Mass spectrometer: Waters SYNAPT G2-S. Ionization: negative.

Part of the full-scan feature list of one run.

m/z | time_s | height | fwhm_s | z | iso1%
443.050 | 405 | 2.0e2 | 4 | - | -
134.865 | 405 | 1.7e2 | 15 | - | -
466.852 | 406 | 5.0e2 | 9 | - | -
298.129 | 406 | 4.7e2 | 6 | - | -
292.986 | 406 | 4.2e2 | 19 | - | -
208.962 | 406 | 3.7e2 | 26 | - | -
322.892 | 406 | 2.3e2 | 9 | - | -
526.862 | 406 | 1.6e2 | 6 | - | -
676.829 | 406 | 1.5e2 | 12 | - | -
342.871 | 407 | 3.2e2 | 25 | - | -
193.089 | 407 | 2.5e2 | 8 | - | -
226.877 | 407 | 2.5e2 | 34 | - | -
320.924 | 407 | 2.4e2 | 48 | - | -
308.889 | 407 | 2.2e2 | 12 | - | -
558.884 | 407 | 2.0e2 | 9 | - | -
376.882 | 407 | 2.0e2 | 9 | - | -
145.931 | 407 | 1.9e2 | 9 | - | -
87.009 | 407 | 1.5e2 | 16 | - | -
596.841 | 408 | 3.7e2 | 12 | - | -
420.905 | 408 | 2.3e2 | 29 | - | -
276.947 | 408 | 1.9e2 | 14 | - | -
512.877 | 408 | 1.8e2 | 8 | - | -
529.789 | 408 | 1.4e2 | 10 | - | -
211.908 | 408 | 1.4e2 | 13 | - | -
258.917 | 409 | 3.6e2 | 19 | - | -
416.894 | 409 | 3.4e2 | 59 | - | -
410.858 | 409 | 2.8e2 | 21 | - | -
321.857 | 409 | 2.5e2 | 18 | - | -
237.871 | 409 | 1.7e2 | 21 | - | -
482.857 | 409 | 1.7e2 | 10 | - | -
589.898 | 410 | 2.5e2 | 20 | - | -
146.939 | 410 | 2.2e2 | 45 | - | -
460.836 | 410 | 2.0e2 | 14 | - | -
246.076 | 410 | 1.8e2 | 27 | - | -
128.036 | 410 | 1.7e2 | 13 | - | -
528.826 | 410 | 1.5e2 | 13 | - | -
178.051 | 411 | 3.7e2 | 37 | - | -
624.843 | 411 | 2.9e2 | 29 | - | -
332.879 | 411 | 2.1e2 | 18 | - | -
489.246 | 412 | 3.9e2 | 7 | - | -
